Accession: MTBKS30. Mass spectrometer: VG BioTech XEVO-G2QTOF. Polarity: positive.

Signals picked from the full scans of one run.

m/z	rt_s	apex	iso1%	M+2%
951.151	247	1.4e2	-	-
899.253	247	1.4e2	-	-
285.044	247	1.9e2	-	-
448.107	248	3.2e2	-	-
950.121	248	2.0e2	67	-
481.104	248	1.4e2	-	-
308.093	248	1.2e2	-	-
171.997	248	1.1e2	-	-
1346.318	248	1.0e2	-	-
285.034	249	2.8e2	-	-
644.165	249	3.0e2	-	-
592.016	249	1.3e2	-	-
153.128	250	1.4e2	-	-
169.978	252	2.4e2	-	-
171.988	252	1.6e2	-	-
251.184	252	1.2e2	-	-
186.956	252	2.6e2	-	-
549.166	252	1.4e2	-	-
149.931	252	1.3e2	-	-
154.986	253	1.6e2	-	-
181.120	253	1.5e2	-	-
837.263	253	1.4e2	-	-
190.959	253	1.1e2	-	-
581.218	253	2.6e2	43	-
435.160	253	1.6e2	-	-
156.965	253	1.4e2	-	-
528.199	254	1.2e2	-	-
102.033	254	1.0e2	-	-
552.116	254	3.2e2	-	-
171.993	254	2.4e2	-	-
552.101	255	2.9e2	-	-
705.228	255	1.6e2	-	-
148.059	255	1.3e2	-	-
90.505	255	1.2e2	-	-
112.019	255	1.1e2	-	-
552.095	255	2.1e2	-	-
581.210	255	2.0e2	35	-
317.060	256	1.5e2	-	-
357.098	256	1.3e2	-	-
109.104	256	1.4e2	-	-
151.112	257	2.4e2	-	-
1253.335	257	1.5e2	-	-
764.146	257	1.2e2	-	-
355.104	258	2.8e2	-	-
483.205	258	2.0e2	-	-
185.121	258	1.1e2	-	-
765.124	258	1.1e2	-	-
650.222	261	2.1e2	-	-
199.985	261	1.6e2	-	-
416.262	262	2.4e2	-	-
182.983	262	1.5e2	-	-
565.158	262	2.4e2	-	-
405.126	262	1.7e2	-	-
158.003	262	1.4e2	-	-
563.201	262	1.2e2	-	-
483.193	262	2.5e2	-	-
137.096	262	2.0e2	-	-
155.104	262	1.5e2	-	-
109.100	262	1.4e2	-	-
134.104	262	1.2e2	-	-
287.059	262	3.3e2	-	-
128.951	262	3.1e2	-	-
169.973	262	1.7e2	-	-
236.146	263	1.1e2	-	-
450.119	263	3.1e2	-	-
89.505	263	1.3e2	-	-
195.141	263	1.1e2	-	-
169.977	263	2.6e2	-	-
171.989	263	1.8e2	-	-
179.107	263	1.5e2	-	-
308.088	263	1.4e2	-	-
186.957	264	3.1e2	-	-
113.965	264	1.5e2	-	-
133.104	264	1.2e2	-	-
148.060	264	1.2e2	-	-
158.003	264	1.8e2	-	-
355.097	264	1.6e2	-	-
141.091	265	3.0e2	-	-
479.108	265	2.2e2	-	-
181.122	265	1.3e2	-	-
112.020	265	1.3e2	-	-
186.953	265	2.4e2	-	-
480.117	265	1.2e2	-	-
650.238	265	1.7e2	-	-
158.006	265	1.2e2	-	-
595.173	266	1.4e2	-	-
931.405	266	1.3e2	-	-
930.424	266	2.7e2	95	-
745.329	266	2.7e2	-	-
102.033	266	1.6e2	-	-
620.775	266	1.4e2	-	-
931.438	266	1.3e2	-	-
651.205	266	1.1e2	-	-
930.670	266	3.0e2	143	-
816.278	266	2.4e2	-	-
745.536	266	2.3e2	-	-
409.162	266	2.1e2	-	-
620.949	267	2.8e2	-	-
610.169	267	2.2e2	-	-
202.954	267	1.5e2	-	-
